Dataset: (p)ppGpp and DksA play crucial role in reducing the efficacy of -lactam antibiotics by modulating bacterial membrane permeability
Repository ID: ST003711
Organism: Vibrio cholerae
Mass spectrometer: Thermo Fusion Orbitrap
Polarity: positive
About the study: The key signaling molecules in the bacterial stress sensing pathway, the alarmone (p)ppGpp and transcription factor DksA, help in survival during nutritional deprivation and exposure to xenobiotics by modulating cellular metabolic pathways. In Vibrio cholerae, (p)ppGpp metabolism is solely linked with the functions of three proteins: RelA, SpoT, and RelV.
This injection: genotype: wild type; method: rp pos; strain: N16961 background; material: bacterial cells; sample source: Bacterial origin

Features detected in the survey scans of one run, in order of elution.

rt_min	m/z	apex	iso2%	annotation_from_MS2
9.96	325.2714	7.2e4	-
9.96	289.1410	7.0e4	-
9.99	301.1773	3.8e5	-
9.99	283.2244	2.3e5	-	C15H32NaO3+
9.99	634.4442	1.0e5	-	PE 28:1, C33H64NO8P [M+H]+
9.99	299.1616	7.6e4	-
9.99	209.1536	6.2e4	-
10.02	235.1694	1.3e6	-
10.02	277.1799	7.3e5	-	C17H25O3+
10.02	413.3374	4.1e5	-	C23H45N2O4+
10.02	369.2976	1.4e5	-
10.02	624.5393	1.2e5	-
10.02	291.1956	9.5e4	-
10.02	221.1173	9.3e4	-
10.02	257.1511	7.5e4	-
10.02	340.3575	7.2e4	-
10.02	364.3422	6.7e4	-
10.02	513.3189	6.5e4	-
10.02	381.2612	5.7e4	-
10.02	218.1540	5.6e4	-
10.02	347.3157	5.5e4	-
10.02	584.4733	4.9e4	-
10.02	535.3007	4.9e4	-
10.05	193.1588	9.8e5	-	C13H21O+
10.05	215.1407	3.4e5	-
10.05	457.3501	1.5e5	-
10.05	413.3242	1.5e5	-
10.05	452.3947	9.9e4	-
10.05	501.3762	9.8e4	-
10.05	496.4209	8.4e4	-
10.05	391.3419	8.0e4	-
10.05	508.3400	7.5e4	-
10.05	408.3686	6.9e4	-
10.05	540.4471	6.7e4	-
10.05	479.3944	5.1e4	-
10.05	545.4024	4.8e4	-
10.08	249.1850	3.3e5	-
10.08	163.1118	1.1e5	-
10.08	424.2460	1.0e5	-
10.08	267.1567	9.4e4	-
10.08	219.1744	8.2e4	-
10.08	271.1669	7.6e4	-
10.11	316.3092	5.0e5	-
10.11	623.5358	3.1e5	-	C37H71N2O5+
10.11	337.2349	2.2e5	-
10.11	215.1254	9.4e4	-
10.11	237.1851	8.6e4	-
10.11	233.1538	8.5e4	-
10.11	441.2976	6.5e4	-
10.11	522.6485	6.3e4	-
10.11	288.2533	5.6e4	-
10.11	275.2008	5.0e4	-
10.11	710.4733	4.9e4	-
10.14	200.2010	1.0e6	-
10.14	281.1723	9.3e4	-
10.14	332.2796	6.7e4	-
10.17	311.1264	6.1e5	-
10.17	298.3105	5.0e5	-	C19H40NO+
10.17	284.3312	2.7e5	-	C19H42N+
10.17	191.1431	1.3e5	-	C13H19O+
10.17	298.2741	1.0e5	-
10.17	244.2271	8.8e4	-
10.17	242.2478	7.3e4	-
10.17	320.2924	6.6e4	-
10.17	369.0850	6.5e4	-
10.17	150.1125	6.2e4	-
10.20	162.0762	6.6e5	-	C6H12NO4+
10.20	242.2842	2.8e5	-	C16H36N+
10.20	267.1720	2.8e5	-
10.20	79.0214	2.4e5	-
10.20	289.1539	1.5e5	-
10.20	300.2898	1.0e5	-
10.20	337.1357	8.8e4	-
10.20	315.1566	6.3e4	-
10.20	385.1343	5.6e4	-
10.23	301.1412	3.5e6	-
10.23	279.1592	3.1e6	-
10.23	304.2999	5.0e5	-	C21H38N+
10.23	149.0234	4.6e5	-
10.23	205.0859	3.2e5	-	C12H13O3+
10.23	163.0390	9.4e4	-
10.23	324.2170	8.8e4	-
10.23	217.1587	8.4e4	-
10.23	181.0495	7.2e4	-
10.23	388.3422	6.3e4	-
10.23	412.3786	5.6e4	-
10.23	366.2276	5.1e4	-
10.26	688.4912	3.6e5	11
10.26	74.0966	1.8e5	-
10.26	624.6290	1.2e5	-	C40H82NO3+
10.26	207.1744	8.6e4	-
10.29	371.3268	4.4e5	-	C21H43N2O3+
10.29	343.1315	3.4e5	-
10.29	321.1496	2.7e5	-
10.29	272.2220	2.7e5	-
10.29	271.2268	1.3e5	-
10.29	293.2085	1.3e5	-
10.29	315.1958	8.3e4	-
10.29	285.2425	8.1e4	-
10.29	417.1393	5.8e4	-
10.32	375.2870	1.3e5	-
10.32	195.1743	6.3e4	-
10.35	271.1693	3.2e5	-	C18H23O2+
10.35	270.2791	2.6e5	-	C17H36NO+
10.35	680.4861	2.5e5	8
10.35	228.1958	6.4e4	-
10.37	426.2616	7.0e5	-
10.37	448.2435	9.8e4	-
10.37	427.3783	8.1e4	-
10.37	449.3602	6.5e4	-
10.37	401.2874	4.9e4	-
10.40	704.4861	2.0e5	-
10.40	484.3846	6.0e4	-
10.40	528.4108	5.2e4	-
10.40	616.4632	5.0e4	-
10.43	221.1900	1.7e5	-
10.43	333.1707	4.9e4	-
10.46	315.1567	2.7e5	-	C17H24NaO4+
10.46	293.1748	2.4e5	-
10.46	472.3634	1.8e5	-
10.46	312.3261	8.3e4	-
10.46	708.4550	6.6e4	-
10.50	205.1587	1.1e6	-	C14H21O+
10.50	123.0805	2.5e5	-
10.50	447.3469	7.9e4	-
10.50	328.3211	5.4e4	-
10.53	452.2774	6.6e6	3	LPE 16:1, C21H42NO7P [M+H]+
10.53	474.2591	5.0e5	-
10.53	595.5045	1.0e5	-
10.53	245.6157	8.7e4	-
10.53	513.6432	6.6e4	-
10.53	786.4353	6.1e4	-
10.53	312.3625	5.0e4	-
10.56	384.3474	2.8e6	3	C23H46NO3+
10.56	338.3418	8.9e5	2	C22H44NO+
10.56	406.3293	7.7e5	3
10.56	270.3156	4.3e5	-	C18H40N+
10.56	311.2581	2.9e5	-	C19H35O3+
10.56	483.2718	2.4e5	-	C22H43O9P [M+H]+
10.56	505.2537	1.8e5	-	C22H43O9P [M+Na]+
10.56	465.2612	1.4e5	-
10.56	676.4914	1.2e5	12
10.56	545.4161	8.6e4	-
10.56	281.2476	6.7e4	-
10.56	287.2007	6.5e4	-
10.56	321.2399	6.3e4	-
10.56	431.1550	5.3e4	-
10.59	649.5515	6.5e5	-
10.59	335.1652	3.2e5	-
10.59	357.1471	1.9e5	-	C24H21O3+
10.59	355.2150	8.7e4	-
10.59	998.6495	8.4e4	-
10.62	309.2036	3.8e5	-
10.62	575.4897	1.9e5	-	C34H63N4O3+
10.62	580.4449	1.8e5	-
10.62	304.2483	1.0e5	-
10.62	286.3105	9.9e4	-
10.62	558.4630	9.8e4	-
10.62	654.5767	5.2e4	-
10.67	284.2949	3.8e5	-
10.67	293.2087	1.4e5	-
10.67	421.2231	6.0e4	-
10.70	259.2057	2.4e5	-	C18H27O+
10.70	466.5347	1.1e5	-
10.70	679.5985	7.3e4	-
10.70	307.1905	6.1e4	-
10.70	329.1724	5.0e4	-
10.73	664.4916	1.6e7	9	PE 30:0, C35H70NO8P [M+H]+
10.73	651.5674	3.7e6	9	C39H75N2O5+
10.73	686.4729	9.5e5	7	C35H70NO8P [M+Na]+
10.73	683.4645	1.5e5	-
10.73	691.4506	7.1e4	-
10.76	399.3582	4.0e5	-
10.76	359.7089	8.7e4	-
10.76	675.4754	6.4e4	-
10.76	228.2322	5.9e4	-
10.79	351.7228	6.7e5	-
10.79	299.2581	1.7e5	-
10.79	359.7471	1.7e5	-
10.79	321.2400	1.2e5	-
10.79	371.2582	9.8e4	-
10.79	313.2738	8.5e4	-
10.79	275.2007	4.9e4	-
10.82	283.2632	2.0e5	-
10.82	502.3164	1.6e5	-
10.82	366.3731	8.8e4	-
10.82	303.2320	8.5e4	-	C20H31O2+
10.82	323.2557	7.1e4	-
10.85	200.2009	7.2e4	-
10.88	523.4721	3.6e5	7	C33H64O5 [M+H-H2O]+
10.88	702.5070	9.1e4	-
10.88	419.2769	7.7e4	-
10.91	621.5200	2.0e5	-	C37H69N2O5+
10.91	546.4001	1.2e5	-
10.91	634.4527	1.2e5	-	C33H64NO10+
10.91	590.4262	1.2e5	-
10.91	507.3293	9.3e4	-
10.91	463.3029	8.7e4	-
10.91	502.3738	8.2e4	-
10.91	678.4784	7.2e4	-
10.91	466.2928	7.0e4	-
10.91	551.3554	7.0e4	-
10.91	595.3819	6.8e4	-
10.91	458.3476	6.4e4	-
10.91	639.4081	6.4e4	-
10.91	722.5001	6.4e4	-
10.91	683.4341	5.2e4	-
10.91	766.5309	5.2e4	-
10.91	445.1705	5.1e4	30
10.91	429.1983	4.9e4	-
10.94	349.1808	3.8e5	-
10.94	261.2213	1.3e5	-	C18H29O+
10.94	712.5121	1.2e5	-
10.94	695.4858	1.1e5	13
10.94	344.2254	5.4e4	-
10.94	316.3092	5.2e4	-
10.97	371.1627	2.5e5	-
10.97	717.4676	1.7e5	10
10.97	663.4535	7.5e4	-
11.00	429.3188	1.5e5	-
11.00	310.3104	1.4e5	-
11.00	428.3370	1.2e5	-
11.00	302.7673	1.1e5	-
11.00	424.3633	1.0e5	-
11.00	376.1740	7.3e4	-
11.00	186.0042	6.1e4	-
11.00	385.2925	5.9e4	-
11.00	380.3370	5.3e4	-
11.00	450.3189	4.9e4	-
11.03	256.2635	1.3e6	-
11.03	480.3084	7.7e5	-	LPE 18:1, C23H46NO7P [M+H]+
11.03	512.4157	2.3e5	-	C26H58NO8+
11.03	468.3895	2.0e5	-
11.03	556.4418	1.8e5	-
11.03	473.3449	1.7e5	-
11.03	600.4681	1.4e5	-
11.03	517.3711	1.2e5	-
11.03	496.3397	1.1e5	-
11.03	561.3972	1.0e5	-
11.03	644.4943	8.8e4	-
11.03	605.4234	7.3e4	-
11.03	451.3631	7.1e4	-
11.03	336.3262	6.3e4	-
11.03	495.3892	6.2e4	-
11.03	649.4498	5.3e4	-
11.03	539.4155	5.3e4	-
11.03	688.5202	4.8e4	-
11.06	454.2930	1.5e7	3	LPE 16:0, C21H44NO7P [M+H]+
11.06	476.2748	1.2e6	-	LPE 16:0, C21H44NO7P [M+Na]+
11.06	246.6236	2.5e5	-
11.06	498.2567	1.2e5	-
11.06	219.1743	8.6e4	-
11.09	381.2976	9.6e4	-
11.09	235.2056	4.8e4	-
11.12	338.3419	1.0e7	3	C22H44NO+
11.12	360.3237	1.6e6	-
11.12	675.6761	1.8e5	-	C44H87N2O2+
11.12	416.3557	1.3e5	-
11.12	129.0303	8.0e4	-
11.12	422.2942	6.3e4	-
11.15	284.2948	2.1e6	2	C18H38NO+
11.15	680.4863	1.6e5	-
11.15	658.4418	1.2e5	-
11.15	341.2662	9.2e4	-
11.15	734.5334	6.6e4	-
11.15	319.2844	5.3e4	-
11.18	660.4598	9.3e5	9	PE 30:2, C35H66NO8P [M+H]+
11.18	337.7072	8.7e4	-
11.18	385.2924	8.5e4	-
11.18	682.4419	7.8e4	-
11.18	247.2056	6.6e4	-
11.18	749.5155	5.4e4	-
11.21	480.3087	8.7e6	4	LPE 18:1, C23H46NO7P [M+H]+
11.21	636.4599	1.4e6	8	PE 28:0, C33H66NO8P [M+H]+
11.21	502.2904	6.0e5	-	LPE 18:1, C23H46NO7P [M+Na]+
11.21	485.2873	5.6e5	-	C22H46O9P+
11.21	467.2769	4.0e5	-
11.21	507.2693	3.7e5	-	C22H45NaO9P+
11.21	259.6314	1.5e5	-
11.21	449.2663	1.1e5	-
11.21	842.4980	5.7e4	-
11.21	313.1773	5.3e4	-
11.24	283.2031	5.3e4	-
11.27	678.4704	1.6e5	-
11.27	748.5122	1.2e5	-
11.27	344.2796	5.5e4	-
11.30	677.5826	6.0e5	10
11.30	363.1964	2.8e5	-
11.30	385.1784	2.3e5	-
11.30	315.2531	1.8e5	-	Dibutyl sebacate, C18H34O4 [M+H]+
11.30	676.4911	1.1e5	-
11.30	732.5175	5.1e4	-
11.33	482.4052	3.0e5	-	C25H56NO7+
11.33	526.4314	2.8e5	-
11.33	443.3344	2.6e5	-
11.33	487.3606	2.1e5	-
11.33	438.3790	1.9e5	-
11.33	570.4577	1.8e5	-	C29H64NO9+
11.33	531.3868	1.4e5	-
11.33	399.3082	1.3e5	-
11.33	337.2350	1.1e5	-
11.33	614.4839	1.1e5	-
11.33	575.4130	1.0e5	-
11.33	394.3529	1.0e5	-
11.33	311.1642	9.0e4	-
11.33	509.4049	7.7e4	-
11.33	377.3263	7.4e4	-
11.33	658.5101	6.8e4	-
11.33	355.2819	5.6e4	-
11.33	619.4394	5.4e4	-
11.35	427.3895	1.5e5	-
11.35	291.1955	1.1e5	-
11.35	465.3786	1.0e5	-
11.35	421.3525	7.1e4	-
11.35	179.0703	6.5e4	-
11.35	411.1878	5.6e4	-
11.35	413.2875	4.8e4	-
11.38	597.5202	8.3e5	7	C35H69N2O5+
11.38	356.3524	1.9e5	-	C22H46NO2+
11.38	706.5018	1.7e5	10
11.41	653.5827	7.0e5	10	C39H77N2O5+
11.41	494.5659	4.7e5	7
11.41	256.2635	4.7e5	-
11.41	511.3031	3.7e5	-
11.41	533.2850	2.8e5	-
11.41	493.2926	2.3e5	-
11.41	378.3346	6.7e4	-
11.41	475.2819	5.9e4	-
11.41	667.5620	5.5e4	-
11.41	410.4721	5.2e4	-
11.47	494.3242	3.1e5	6
11.47	87.0806	1.8e5	-	C5H11O+
11.50	627.5580	3.2e5	-
11.50	647.5334	1.3e5	-	C37H72N2NaO5+
11.50	336.3262	1.1e5	-
11.53	259.2057	3.5e5	-	C18H27O+
11.53	101.0962	2.6e5	-	C6H13O+
11.59	625.5517	3.6e6	-
11.59	648.5369	5.2e4	-
11.62	228.2322	4.1e5	-	C14H30NO+
11.62	339.1843	3.2e5	-
11.62	547.4582	1.9e5	-	C32H59N4O3+
11.62	552.4136	1.9e5	-
11.62	530.4316	1.0e5	-
11.62	522.5973	9.9e4	-
11.62	293.1788	6.9e4	-
11.65	634.4440	2.0e5	-	PE 28:1, C33H64NO8P [M+H]+
11.68	353.2662	3.1e5	-
11.68	282.2791	2.2e5	-
11.68	415.2368	5.4e4	-
11.71	391.2844	1.0e6	3
11.71	413.2663	7.9e5	4
11.71	623.5358	6.5e5	-	C37H71N2O5+
11.71	166.9849	9.5e4	-
11.74	482.3243	6.0e4	-
11.74	678.4702	5.0e4	-
11.77	133.0347	3.9e5	-
11.77	743.4837	1.6e5	12	C38H73O10P [M+Na]+
11.77	270.2792	1.4e5	-
11.77	706.5019	1.3e5	10
11.77	738.5280	8.6e4	14
11.77	340.3574	5.2e4	-
11.80	549.4877	2.6e5	8	C35H66O5 [M+H-H2O]+
11.80	441.2976	5.4e4	-
11.80	457.3501	5.0e4	-
11.83	721.5014	1.4e5	11	C38H73O10P [M+H]+
11.83	759.4479	7.8e4	-
11.86	119.0190	1.3e5	-
11.86	162.9737	7.1e4	-
11.89	116.9860	1.8e6	-
11.89	149.0122	7.0e5	-
11.89	84.9599	6.9e5	-
11.89	134.9966	6.2e5	-
11.89	393.2977	4.8e4	-
11.92	301.1687	2.2e5	-
11.92	102.9704	1.6e5	-
11.95	155.0295	1.8e5	-
11.95	162.9914	1.7e5	-
11.95	101.0085	9.3e4	-
11.95	103.9782	6.1e4	-
11.95	120.9809	5.5e4	-
11.95	172.9787	5.0e4	-
11.98	119.0190	1.3e5	-
11.98	141.0139	8.3e4	-
11.98	135.0322	6.2e4	-
11.98	148.9758	6.1e4	-
11.98	123.0033	4.8e4	-
12.00	125.9863	5.6e4	-
12.03	140.9525	9.0e4	-
12.03	482.3242	5.3e4	-
12.06	162.9914	1.5e5	-
12.09	127.0347	1.6e5	-
12.09	184.0581	5.4e4	-
12.30	148.9758	5.5e4	-
12.33	125.0390	1.9e5	-
12.39	181.0288	8.8e4	-
12.42	153.0339	1.1e5	-
12.95	162.9914	6.8e4	-
13.63	148.9758	5.3e4	-
